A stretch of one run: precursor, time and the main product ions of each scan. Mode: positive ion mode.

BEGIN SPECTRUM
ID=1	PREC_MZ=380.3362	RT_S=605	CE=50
m/z,int
50.1088,1.00
54.6343,0.94
55.7677,0.92
60.0815,0.82
128.4574,0.92
174.7108,0.97
END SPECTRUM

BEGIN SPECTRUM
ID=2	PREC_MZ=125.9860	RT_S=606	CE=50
m/z,int
42.0336,0.74
59.0862,0.86
64.9632,0.99
90.0701,1.00
END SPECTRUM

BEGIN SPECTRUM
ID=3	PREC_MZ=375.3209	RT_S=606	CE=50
m/z,int
56.9057,0.87
65.2505,0.90
68.6022,1.00
98.3887,0.80
167.7085,0.84
346.1602,0.94
END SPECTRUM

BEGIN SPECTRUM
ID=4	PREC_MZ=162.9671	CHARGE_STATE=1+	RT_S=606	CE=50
m/z,int
48.1502,0.84
71.6953,1.00
103.5767,0.77
END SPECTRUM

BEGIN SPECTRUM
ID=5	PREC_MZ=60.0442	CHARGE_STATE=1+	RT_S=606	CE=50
m/z,int
42.0336,0.02
43.0178,0.36
60.0443,1.00
END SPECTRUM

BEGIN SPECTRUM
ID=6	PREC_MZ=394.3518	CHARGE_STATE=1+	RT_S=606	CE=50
m/z,int
53.3471,0.77
55.4093,0.78
75.6450,0.87
94.5756,0.82
196.9957,0.70
323.2566,1.00
END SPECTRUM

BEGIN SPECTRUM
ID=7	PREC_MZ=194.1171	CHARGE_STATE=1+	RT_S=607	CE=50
m/z,int
58.0651,0.33
107.0492,0.24
135.0440,1.00
194.1175,0.52
END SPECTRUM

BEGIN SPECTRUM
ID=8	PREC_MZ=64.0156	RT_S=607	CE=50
m/z,int
43.0603,1.00
46.6602,0.78
46.9628,0.81
47.1450,0.94
54.7184,0.94
END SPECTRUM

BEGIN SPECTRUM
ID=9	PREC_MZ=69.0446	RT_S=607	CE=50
m/z,int
69.0446,1.00
END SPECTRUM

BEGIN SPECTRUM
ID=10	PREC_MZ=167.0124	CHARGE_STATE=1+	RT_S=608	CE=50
m/z,int
53.6779,0.07
63.8775,0.06
84.9595,1.00
86.8616,0.07
101.6217,0.06
125.9859,0.06
END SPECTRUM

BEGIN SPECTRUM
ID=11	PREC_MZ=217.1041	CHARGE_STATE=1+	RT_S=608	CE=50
m/z,int
135.1547,0.64
158.9265,0.70
164.0086,0.64
217.1047,1.00
END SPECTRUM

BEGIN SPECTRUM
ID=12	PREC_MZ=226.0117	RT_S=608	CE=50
m/z,int
58.9780,0.76
59.9320,0.78
70.9721,0.83
74.0978,1.00
77.0013,0.80
104.8605,0.84
125.0904,0.88
126.9075,0.77
138.1267,0.80
138.1399,0.79
151.0746,0.82
166.9759,0.77
197.1195,0.78
207.2345,0.83
END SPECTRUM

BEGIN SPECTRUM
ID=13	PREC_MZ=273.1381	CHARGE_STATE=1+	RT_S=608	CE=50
m/z,int
57.5970,0.59
180.0809,1.00
242.7822,0.51
250.1575,0.45
END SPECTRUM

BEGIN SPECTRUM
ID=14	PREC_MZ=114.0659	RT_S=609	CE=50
m/z,int
44.0494,1.00
49.9688,0.11
64.9045,0.13
72.0808,0.31
114.0659,0.76
END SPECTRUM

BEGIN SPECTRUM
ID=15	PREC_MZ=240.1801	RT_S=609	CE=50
m/z,int
70.2370,1.00
131.1765,0.82
134.4603,0.92
END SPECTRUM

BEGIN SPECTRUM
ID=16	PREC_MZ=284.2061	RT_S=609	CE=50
m/z,int
52.8225,0.87
54.4269,1.00
55.7822,0.97
57.2670,0.87
62.2810,0.87
89.6357,0.87
211.2656,0.99
END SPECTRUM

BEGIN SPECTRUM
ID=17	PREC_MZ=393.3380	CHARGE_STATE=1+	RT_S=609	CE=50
m/z,int
91.9025,0.21
109.0398,0.25
115.9245,0.21
198.2344,0.24
251.1669,0.33
322.2534,1.00
387.6621,0.24
END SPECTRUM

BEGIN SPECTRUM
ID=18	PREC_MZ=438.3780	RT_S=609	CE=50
m/z,int
63.1876,0.85
89.5615,0.97
216.7546,0.96
379.2551,1.00
END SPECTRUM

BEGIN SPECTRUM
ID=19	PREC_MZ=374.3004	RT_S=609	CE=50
m/z,int
54.6381,0.85
155.2313,1.00
END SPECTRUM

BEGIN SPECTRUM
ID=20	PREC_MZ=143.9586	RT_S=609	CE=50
m/z,int
41.2627,0.22
52.1029,0.21
53.1978,0.20
72.0807,1.00
75.8438,0.20
130.1424,0.19
END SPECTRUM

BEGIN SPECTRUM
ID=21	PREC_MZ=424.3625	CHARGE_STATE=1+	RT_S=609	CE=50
m/z,int
78.9292,0.74
111.9009,0.89
114.0612,0.73
241.7970,1.00
355.8131,0.90
END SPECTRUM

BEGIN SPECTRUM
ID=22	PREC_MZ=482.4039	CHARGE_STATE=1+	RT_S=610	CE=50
m/z,int
52.5028,0.78
58.5415,0.87
65.9759,0.88
76.6870,0.84
144.9744,1.00
225.2135,0.99
END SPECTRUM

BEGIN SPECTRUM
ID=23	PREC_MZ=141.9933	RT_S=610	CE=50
m/z,int
48.0120,0.77
59.9402,0.93
100.9671,1.00
107.1343,0.94
118.9678,0.88
120.1270,0.76
END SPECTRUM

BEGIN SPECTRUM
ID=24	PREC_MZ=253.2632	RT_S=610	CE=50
m/z,int
75.7437,0.27
78.4908,0.23
88.4784,0.25
159.3867,0.26
253.2636,1.00
END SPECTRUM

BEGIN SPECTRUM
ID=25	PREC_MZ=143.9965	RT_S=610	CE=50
m/z,int
72.0807,1.00
98.0593,0.25
109.8116,0.21
131.7082,0.21
133.3325,0.20
END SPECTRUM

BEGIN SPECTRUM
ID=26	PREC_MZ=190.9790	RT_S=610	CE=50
m/z,int
44.2290,0.82
46.4789,0.74
47.5796,1.00
67.2065,0.80
88.9719,0.91
END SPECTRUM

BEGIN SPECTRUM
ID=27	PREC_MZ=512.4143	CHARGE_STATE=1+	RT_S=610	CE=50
m/z,int
57.7597,0.94
58.1036,0.96
102.2841,0.98
106.4000,1.00
135.3832,0.79
147.4311,0.92
171.7373,0.95
370.1950,0.93
END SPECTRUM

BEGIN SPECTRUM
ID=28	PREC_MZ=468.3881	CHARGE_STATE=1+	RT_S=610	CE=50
m/z,int
58.9186,0.81
64.9812,0.80
118.1029,0.84
119.9550,1.00
236.8553,0.85
409.8051,0.89
END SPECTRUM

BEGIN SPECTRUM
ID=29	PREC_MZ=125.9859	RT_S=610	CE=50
m/z,int
43.3256,0.43
50.1672,0.43
53.7001,0.36
54.0710,0.41
84.9597,1.00
88.3380,0.41
END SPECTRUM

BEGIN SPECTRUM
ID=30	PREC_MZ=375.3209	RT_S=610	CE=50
m/z,int
74.1536,1.00
94.7522,0.88
175.7256,0.91
188.8673,0.84
267.0976,0.94
END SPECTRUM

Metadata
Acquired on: Thermo Orbitrap Exploris 240
Run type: blank
Data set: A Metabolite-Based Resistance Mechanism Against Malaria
